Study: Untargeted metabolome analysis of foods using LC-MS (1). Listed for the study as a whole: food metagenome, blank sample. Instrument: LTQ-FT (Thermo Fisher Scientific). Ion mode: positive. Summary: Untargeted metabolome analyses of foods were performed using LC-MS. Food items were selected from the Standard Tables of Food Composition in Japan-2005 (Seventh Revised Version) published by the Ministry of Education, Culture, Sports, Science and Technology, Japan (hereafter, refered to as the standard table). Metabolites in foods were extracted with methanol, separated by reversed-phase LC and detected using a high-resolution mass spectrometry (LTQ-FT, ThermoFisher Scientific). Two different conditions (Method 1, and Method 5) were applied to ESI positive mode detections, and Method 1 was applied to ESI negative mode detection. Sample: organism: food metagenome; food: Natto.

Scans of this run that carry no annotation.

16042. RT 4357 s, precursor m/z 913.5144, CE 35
M/Z	rel. int.
361.2772	23
435.2327	21
461.5531	10
481.2034	14
500.4849	14
506.3870	12
512.2514	15
540.3717	12
667.0485	24
673.8547	17
698.5496	9
702.7947	12
708.5383	7
774.9503	17
782.0575	8
792.9601	48
815.4881	12
820.3924	11
827.0419	24
842.5798	16
848.9379	13
855.6023	12
864.5049	14
867.1237	23
869.3608	12
893.4052	8
896.6116	100
901.9761	12

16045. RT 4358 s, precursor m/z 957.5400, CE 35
M/Z	rel. int.
309.2077	15
571.4604	35
573.1796	16
619.3513	18
626.5632	21
664.4737	24
687.8745	24
705.0699	39
728.7297	20
749.9643	17
758.6790	56
784.6203	40
789.7795	15
791.3422	15
793.7045	27
812.2457	18
813.4957	38
818.4631	49
828.0977	40
839.0023	76
840.5243	75
854.2426	36
884.3366	100
899.6059	17
909.1089	16
922.6456	17
931.0174	17
940.1865	25

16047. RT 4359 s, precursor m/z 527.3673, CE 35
M/Z	rel. int.
166.2180	14
248.1697	12
269.1699	74
275.3120	20
296.3675	23
297.1528	61
322.3156	9
378.2830	13
385.2997	23
396.2825	100
397.4101	12
409.0477	14
416.4084	12
433.2230	17
467.3913	94
468.3132	24
470.7885	21
483.2579	10
487.5925	59
491.4891	29
492.3231	23
494.3972	21
495.5424	19
499.2897	29
509.1050	96
510.6161	11
518.3193	38
520.6033	26

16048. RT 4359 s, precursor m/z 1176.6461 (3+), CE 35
M/Z	rel. int.
1491.3923	8
1534.7466	6
1535.4036	7
1762.8148	9
1867.4515	6
1895.4752	15
1911.0372	16
1926.2166	8
1927.2062	12
1940.7682	9
1944.2845	70
1947.7916	60
1949.6449	19
1951.6091	15
1955.7185	15
1966.1400	64
1968.5106	100
1972.4637	27
1973.1077	17
1977.0408	10
1980.0222	19
1981.9117	17
1985.5989	10
1986.4669	12
1988.6591	11
1990.4967	10
1991.8890	6
1995.0245	12

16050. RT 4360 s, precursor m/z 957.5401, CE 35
M/Z	rel. int.
445.6507	56
501.1829	36
531.4143	27
538.4261	19
542.3959	28
616.1470	98
642.6145	47
747.0451	29
763.4386	96
764.9457	72
782.2481	86
798.4621	94
820.5590	56
826.7280	37
827.5244	59
831.2337	88
851.5080	16
884.0710	26
887.3310	100
889.6833	42
922.9180	27
935.4236	55
940.2397	30

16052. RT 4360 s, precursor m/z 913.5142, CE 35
M/Z	rel. int.
266.2076	32
315.9188	29
430.4399	40
447.3309	7
463.2070	31
485.2346	27
535.4329	35
589.6990	23
599.3480	22
633.9097	7
659.2073	8
669.0122	25
676.6818	18
683.3400	21
703.5069	17
723.0688	12
738.4048	21
748.1277	13
778.5230	28
782.6597	20
814.9390	15
829.6007	22
869.5904	9
876.8203	100
888.5722	10
892.0781	37
894.7822	16
896.9316	15

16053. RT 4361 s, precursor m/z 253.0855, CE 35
M/Z	rel. int.
122.9548	55
128.9963	10
130.0934	7
137.0900	4
149.1470	4
150.9648	100
152.1163	9
165.1131	5
175.1806	5
179.0281	10
185.1089	6
193.1574	4
197.2071	13
211.2223	8
217.1577	13
225.1102	17
235.0764	51
238.1161	21

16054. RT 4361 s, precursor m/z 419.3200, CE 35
M/Z	rel. int.
383.4382	47
400.4167	31
401.3981	100

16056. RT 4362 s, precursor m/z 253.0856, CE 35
M/Z	rel. int.
123.0990	14
124.0907	4
129.0077	6
130.0286	5
151.0273	100
155.1394	6
167.0056	5
169.1769	5
184.9380	7
197.1103	12
217.2305	6
221.0657	4
225.1029	27
235.1906	35
238.0397	33

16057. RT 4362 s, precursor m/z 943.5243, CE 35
M/Z	rel. int.
385.7004	19
393.3900	22
406.2849	18
460.4774	22
507.9639	52
515.1475	15
527.1989	18
569.6398	42
599.9343	46
634.5632	21
714.9388	27
744.7325	18
757.5430	31
770.7919	69
784.5781	20
785.4075	49
797.8517	18
813.2792	26
825.2881	23
827.4755	58
867.0602	29
873.7200	23
884.6755	21
903.8206	22
914.8860	83
926.5963	100
928.7938	71
930.0106	33

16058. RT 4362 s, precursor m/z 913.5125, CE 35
M/Z	rel. int.
347.2605	21
364.2968	16
496.3187	27
525.4157	17
558.0015	20
607.1407	49
649.1323	16
650.4765	51
653.3289	39
660.2369	26
712.1315	21
731.8242	44
738.3081	21
740.6845	21
762.3544	31
767.4984	23
783.1135	46
790.3904	16
797.7258	46
808.6196	20
843.3570	41
853.3954	18
867.6574	80
869.4741	34
877.3547	20
883.3571	42
893.8322	100
895.6408	77

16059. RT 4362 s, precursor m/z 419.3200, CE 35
M/Z	rel. int.
365.4096	5
383.3585	45
400.2901	34
401.3158	100

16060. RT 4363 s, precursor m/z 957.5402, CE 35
M/Z	rel. int.
378.2365	33
415.3660	28
441.3399	28
562.6258	30
581.7055	47
692.3868	33
698.5016	42
772.4374	34
782.5213	31
795.5545	30
796.8055	36
802.6751	28
824.6244	100
828.1989	42
841.8304	31
867.0242	31
879.0273	60
883.9432	61
886.6189	70
909.9956	48
914.3268	34
915.7200	44
919.3954	42
924.6165	27
925.9730	50
935.7610	43
940.5576	37
941.6406	67

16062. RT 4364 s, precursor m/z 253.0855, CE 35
M/Z	rel. int.
103.0153	4
151.0380	100
196.9761	7
206.8973	5
217.1243	4
225.1051	11
235.2087	18
238.0737	10

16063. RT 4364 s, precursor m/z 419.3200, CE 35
M/Z	rel. int.
365.4302	9
382.7494	7
383.4514	48
400.6844	23
401.3513	100

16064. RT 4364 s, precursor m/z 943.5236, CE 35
M/Z	rel. int.
394.2312	31
430.3589	20
546.8167	35
549.3123	40
552.4740	27
586.8360	49
599.2814	66
635.8773	27
653.8098	28
767.6008	22
785.4509	20
802.6325	36
822.3799	43
827.6736	41
828.7242	50
835.8310	40
849.9351	55
885.2189	40
899.6500	35
900.6415	100
908.5085	29
913.3090	52
914.5327	26
917.9387	21
925.5030	27
926.1325	37
927.0007	31
929.4579	54

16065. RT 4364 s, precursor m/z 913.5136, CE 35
M/Z	rel. int.
354.3865	9
380.2031	12
430.3124	14
480.7119	9
487.0950	12
528.2081	11
595.5695	17
601.2609	13
603.4770	13
618.2667	15
634.4781	21
673.4815	13
714.9821	18
751.6466	20
766.4533	28
776.0594	15
783.4949	13
794.4747	13
823.7006	10
825.0726	15
860.9572	15
862.6253	14
869.4074	37
870.2422	9
871.4442	13
893.6993	9
895.3184	100
895.9474	19

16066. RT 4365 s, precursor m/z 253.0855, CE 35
M/Z	rel. int.
128.9298	21
151.0189	100
152.0569	15
167.2163	6
198.0242	10
225.2231	18
226.1965	7
230.8112	9
237.2004	7
238.0172	21
239.1250	18

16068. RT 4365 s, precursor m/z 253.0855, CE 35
M/Z	rel. int.
128.9977	9
141.0087	4
151.0559	100
152.0557	14
167.2139	7
196.9775	5
225.2606	7
238.1693	20

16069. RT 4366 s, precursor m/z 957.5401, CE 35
M/Z	rel. int.
499.1190	21
687.6760	14
699.2933	16
710.9656	25
715.7272	14
732.9721	40
774.4444	19
776.9997	29
801.0999	14
802.1512	14
812.7978	43
813.5303	18
835.8543	20
857.1485	19
859.6516	15
866.4538	55
870.9963	23
892.5198	17
893.3703	13
898.0091	19
910.7372	100
915.4185	17
918.6829	15
924.9096	41
928.9793	23
941.7200	22
942.7144	15
951.7958	42

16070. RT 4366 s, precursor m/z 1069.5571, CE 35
M/Z	rel. int.
477.3382	20
720.7961	17
880.5369	58
923.4879	20
932.8143	75
939.6349	13
1006.1240	100
1015.5493	42
1052.7048	42

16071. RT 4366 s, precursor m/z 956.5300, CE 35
M/Z	rel. int.
433.2705	30
545.0414	15
564.5048	34
610.5353	18
677.5189	23
695.8801	38
717.6923	100
752.9063	43
775.0878	19
778.7940	40
791.7889	15
803.5640	26
806.6905	27
813.2036	43
819.0975	28
824.4049	18
826.5487	18
828.5186	19
837.8326	33
841.8764	20
860.5864	20
878.9494	46
880.7626	48
895.3516	42
896.0617	16
898.5552	24
921.9604	38
938.4744	62

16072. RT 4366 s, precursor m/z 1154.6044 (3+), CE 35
M/Z	rel. int.
1475.5228	5
1884.0890	6
1894.4022	8
1926.6254	7
1934.5452	6
1935.5548	5
1939.8835	9
1960.3674	17
1975.0306	20
1976.2512	5
1984.5295	18
1988.3220	5
1991.0548	100
1995.0037	19

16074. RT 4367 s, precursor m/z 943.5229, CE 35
M/Z	rel. int.
456.7887	12
462.2870	12
533.9443	15
577.4539	14
599.3702	25
609.7714	13
681.6791	12
720.1627	16
741.5278	12
752.8683	19
784.1517	34
810.1513	23
811.8234	14
815.7223	17
822.0997	30
826.6578	16
830.4495	41
834.0213	13
837.8627	13
844.7365	23
874.3639	37
887.8849	16
892.5412	36
894.9161	16
907.2639	100
912.1776	34
924.7850	41
925.4474	58

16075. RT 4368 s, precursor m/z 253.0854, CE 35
M/Z	rel. int.
129.0031	13
151.0461	100
151.9813	27
167.0360	11
179.9762	6
184.7938	13
186.2124	6
199.1175	5
225.1633	14
226.1210	9
238.0624	14

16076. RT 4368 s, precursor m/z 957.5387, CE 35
M/Z	rel. int.
384.8545	30
594.5848	38
601.4582	35
671.5323	43
679.8392	43
700.1210	48
702.6415	63
717.5558	47
742.1923	43
746.5441	23
756.5201	42
785.1693	25
804.7332	77
822.1118	35
824.5382	29
829.0470	35
833.4755	75
837.9069	51
866.5562	100
885.1337	24
892.5372	43
899.2658	71
922.1437	60
924.9015	66
939.3975	38
941.0486	29
941.7483	41
950.0571	44

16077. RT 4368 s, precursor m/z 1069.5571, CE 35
M/Z	rel. int.
427.2925	11
457.2673	18
466.4500	12
489.3581	10
514.2856	57
539.4578	12
657.4552	45
732.4957	48
806.4900	18
877.3611	7
878.7833	24
892.8723	20
908.8386	21
913.6174	18
923.8816	60
935.2269	40
955.6099	25
957.1580	8
967.2914	30
969.0352	11
1013.4165	79
1015.3213	44
1027.1718	15
1033.9857	95
1052.3455	100
1053.9022	9
1062.2793	37

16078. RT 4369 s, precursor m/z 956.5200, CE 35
M/Z	rel. int.
299.9885	16
538.2690	45
574.0366	9
587.4922	46
598.5249	16
628.6879	36
638.4101	10
648.0715	22
711.0372	24
726.8558	19
786.0651	24
788.8879	19
792.8134	26
825.2403	74
833.4809	95
839.4761	75
843.0154	18
847.5325	56
857.6587	9
876.5157	37
902.4579	44
932.8125	38
938.7261	100
951.7402	9

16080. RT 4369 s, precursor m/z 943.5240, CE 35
M/Z	rel. int.
295.1054	44
309.0604	36
456.8854	29
501.1354	35
601.0911	27
617.1096	32
630.3917	74
633.4429	41
705.8143	38
719.2189	30
747.1989	43
762.5914	75
763.4764	65
777.2875	58
814.5685	90
815.4922	72
826.8006	47
846.1564	42
851.7343	58
853.1157	63
862.0161	34
879.5180	30
881.2342	44
885.3939	35
916.6740	45
921.6430	30
924.9344	100
925.5965	95

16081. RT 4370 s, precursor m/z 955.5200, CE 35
M/Z	rel. int.
396.2766	31
423.1774	28
480.5534	41
527.2614	36
629.2872	34
630.5517	54
676.5362	40
679.7651	45
719.6391	27
727.5786	33
743.2524	27
776.2248	45
785.3979	24
787.5588	30
799.5048	34
821.4802	26
825.1593	39
833.0210	42
835.9313	48
840.1247	60
853.5097	31
880.6274	71
919.6185	46
927.5543	48
936.5322	27
937.4644	73
938.2417	49
940.1584	100

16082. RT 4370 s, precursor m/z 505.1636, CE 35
M/Z	rel. int.
234.2516	7
253.1599	100
323.3040	5
337.3405	9
355.2462	14
374.2853	11
375.1389	5
383.7071	5
389.2747	4
419.2025	7
446.9099	4
468.1198	10
473.2094	6
486.4416	23
487.4035	21
495.4147	7
496.4446	10

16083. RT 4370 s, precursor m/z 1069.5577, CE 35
M/Z	rel. int.
497.0161	13
536.5062	60
551.2904	16
645.6511	57
772.3745	17
776.5892	52
808.2906	19
889.6431	50
935.1167	100
950.3464	59
952.0070	75
972.0303	13
1036.2211	19
1052.7062	78
1053.6467	64

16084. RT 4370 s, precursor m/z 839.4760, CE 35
M/Z	rel. int.
294.2951	20
396.2824	12
423.2035	18
430.2333	17
444.2333	18
586.3303	13
589.3433	12
589.9995	18
599.4008	31
653.6967	18
667.5572	22
674.4346	15
676.6299	14
680.5511	37
719.1190	17
722.0250	19
744.5854	29
754.5403	39
780.1265	15
787.0436	40
802.7141	38
807.5535	40
811.1205	26
820.3936	25
821.3643	100
822.0921	30
823.8281	13
830.6344	94

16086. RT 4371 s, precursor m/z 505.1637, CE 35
M/Z	rel. int.
253.1323	100
256.1639	13
261.1519	13
279.1535	15
308.3535	22
333.1998	23
337.1011	18
340.1530	11
349.3661	11
351.2091	11
355.3933	26
363.7633	17
373.2447	23
384.9167	13
387.2589	21
399.9529	15
427.1556	9
431.8336	13
443.1062	11
444.3562	23
457.1827	21
474.7560	26
475.4850	22
486.4738	82
487.3326	36
488.2416	13
495.2915	46
496.0704	10

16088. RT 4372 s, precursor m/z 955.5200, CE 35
M/Z	rel. int.
480.9094	55
507.8101	27
536.5268	26
538.2777	56
548.6791	25
609.7010	29
630.5399	32
676.5408	37
693.6118	24
710.1794	33
750.6557	26
769.6185	25
783.7251	53
785.6594	28
790.4896	39
841.4504	100
842.1992	71
855.7973	42
865.4155	46
874.9904	57
880.4526	35
893.8656	24
910.3420	36
920.4078	26
936.4290	52
937.1010	35
937.7237	52
938.9819	25

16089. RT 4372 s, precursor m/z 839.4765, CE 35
M/Z	rel. int.
350.9207	28
420.1546	25
441.3562	64
561.5937	37
599.2474	95
602.5682	18
617.1746	68
639.6247	100
664.6779	60
668.1309	17
701.9640	21
706.0238	23
707.4971	30
724.4855	37
725.9311	32
752.3790	19
770.6642	38
777.8698	57
784.2770	23
787.8000	46
793.6768	17
795.5954	33
801.0823	36
802.4819	22
807.7715	22
812.6199	33
819.8245	21
821.9991	81

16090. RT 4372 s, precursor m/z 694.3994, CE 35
M/Z	rel. int.
243.3003	7
275.9931	5
279.1519	8
335.2896	12
353.2657	100
382.7495	8
428.1902	4
461.1618	10
491.7444	10
497.3849	52
510.1407	5
514.8948	59
557.6398	9
558.2806	13
564.4343	11
565.1020	38
580.3042	8
585.1092	10
611.3026	11
619.5806	6
622.4510	9
649.2828	16
654.3441	11
659.5997	7
662.9098	9
666.5943	11
674.0192	5
675.9750	25

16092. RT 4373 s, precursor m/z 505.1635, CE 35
M/Z	rel. int.
253.0151	100
355.3548	9
356.3178	5
373.3611	11
395.3797	7
403.4242	10
447.4580	6
460.3300	7
469.4949	9
478.9377	19
486.3111	8
487.1424	19
495.1778	6
496.3313	7

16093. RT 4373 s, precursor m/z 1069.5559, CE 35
M/Z	rel. int.
443.3261	18
643.2841	26
666.4203	22
769.7140	12
825.4623	17
907.6833	24
1025.2295	11
1040.9691	25
1042.1320	29
1046.4062	100
1052.6331	43

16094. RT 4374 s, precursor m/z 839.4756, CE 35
M/Z	rel. int.
335.0195	17
423.3859	10
441.4937	20
451.5261	17
540.4847	20
561.0844	13
565.2689	32
568.2444	7
587.0745	18
593.4200	22
594.2209	28
599.5279	49
617.2888	9
659.5201	18
662.1547	18
664.4602	22
680.6909	7
691.6610	10
768.6973	18
769.4443	33
786.7906	14
789.4493	67
795.6320	20
803.9042	24
820.7194	100
821.3707	21

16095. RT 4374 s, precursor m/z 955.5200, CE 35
M/Z	rel. int.
298.8945	33
363.3758	42
377.4352	94
409.2758	27
526.2574	47
538.4455	23
612.3806	51
676.7722	100
693.8054	13
743.5137	23
747.6522	84
769.8654	24
790.4693	71
842.3807	30
850.2134	43
927.9101	75
937.1270	77

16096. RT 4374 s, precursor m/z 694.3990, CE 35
M/Z	rel. int.
234.9487	6
261.1714	5
335.3275	18
353.2355	100
397.4545	6
398.3406	5
449.2949	5
497.2878	22
514.7148	40
534.8760	5
547.6730	6
561.8597	4
564.4150	4
581.2339	7
598.4871	6
613.4844	4
620.8752	5
624.1952	6
637.3028	10
654.4376	5
659.4356	36
675.4650	8
676.6211	52

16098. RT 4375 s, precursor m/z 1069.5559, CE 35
M/Z	rel. int.
464.9867	50
833.8999	10
851.7064	20
938.6963	25
955.4573	17
1043.3929	100
1048.4858	38
1051.8408	20

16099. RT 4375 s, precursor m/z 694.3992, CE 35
M/Z	rel. int.
261.1867	5
262.9647	4
325.1998	6
327.0999	7
335.3312	37
353.3373	93
396.8630	13
409.2528	5
416.4079	6
432.2423	15
442.3354	25
497.4390	20
514.7222	100
515.4980	21
532.0756	7
547.5750	10
578.7053	11
581.7251	14
595.6585	4
614.7803	27
639.8723	27
649.4321	50
659.3206	32
675.5717	21
676.7065	42
677.5779	36

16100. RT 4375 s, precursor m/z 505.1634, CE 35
M/Z	rel. int.
183.8607	7
213.2433	8
253.0787	100
254.1866	32
277.1143	7
322.2889	16
341.3165	13
357.2224	7
386.4357	12
389.2336	5
390.4193	12
397.3245	27
400.9342	31
407.4342	14
416.1391	7
445.4555	8
451.6615	14
462.4428	7
469.3385	8
470.4802	7
474.2669	5
479.3957	12
485.5036	11
487.4123	22
488.3264	23
493.8714	13
497.0067	14
497.7336	25

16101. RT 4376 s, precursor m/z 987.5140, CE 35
M/Z	rel. int.
342.3438	14
423.2825	33
427.9438	12
521.7822	10
526.0948	12
558.5775	9
569.3195	66
570.6179	17
581.4894	22
599.4483	10
628.6497	12
645.0864	9
662.8944	13
710.0601	18
727.4481	9
739.3139	13
775.6014	46
778.7391	12
789.6108	9
799.7166	8
809.4819	17
812.7319	14
822.1382	15
909.2294	20
926.8004	32
929.0050	9
934.0398	28
968.7191	100

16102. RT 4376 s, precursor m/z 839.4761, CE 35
M/Z	rel. int.
407.4537	33
423.0071	44
442.3318	72
476.3270	54
541.5268	35
557.3811	29
599.4250	67
615.2122	34
623.8536	33
660.0418	89
685.4560	87
708.9352	55
709.8310	47
715.4393	49
718.4379	48
719.1839	100
726.0009	44
737.5263	61
753.3987	55
760.5276	45
775.4642	33
786.2864	29
796.4553	45
803.7828	39
804.6678	52
809.7729	64
812.6201	83
822.3967	99

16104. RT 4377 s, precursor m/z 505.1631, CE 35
M/Z	rel. int.
155.0750	5
244.8806	7
253.1452	96
254.2468	100
272.2403	5
279.0958	7
284.2446	6
317.9677	5
359.4437	15
361.4088	5
367.1397	12
373.1634	6
392.1595	14
393.3991	15
406.4783	14
418.2895	13
420.9171	9
431.3895	8
433.2577	9
443.1120	10
444.3844	5
445.8200	14
460.5383	5
464.7462	22
475.0450	7
485.3768	5
488.8952	16
496.9491	41

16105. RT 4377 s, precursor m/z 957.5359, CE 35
M/Z	rel. int.
521.1489	16
531.2447	24
540.1071	24
656.3356	20
706.8765	21
771.4168	54
775.8430	52
792.4380	65
793.4553	44
807.6500	19
811.3005	7
825.8938	15
826.8692	23
837.4562	59
842.5634	31
843.5759	20
847.4536	11
857.0853	14
857.6916	17
861.1576	40
883.3274	27
913.7800	21
919.6677	98
939.1746	100
940.1873	17
944.9173	38

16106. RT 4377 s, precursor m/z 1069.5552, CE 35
M/Z	rel. int.
868.1758	46
956.5393	34
1052.2814	100

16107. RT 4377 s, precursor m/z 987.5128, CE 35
M/Z	rel. int.
539.4518	34
540.3130	15
567.9156	35
569.3179	100
570.4277	17
581.3239	61
588.3281	20
661.4374	16
666.1153	15
706.6869	35
707.3500	13
709.7017	13
750.3869	19
755.9805	12
805.2139	15
821.6471	50
824.6127	17
825.3994	21
830.7482	13
857.0906	17
873.8005	16
883.9044	34
891.6238	23
892.5129	17
921.6807	19
942.5458	20
946.8286	20
969.8190	26
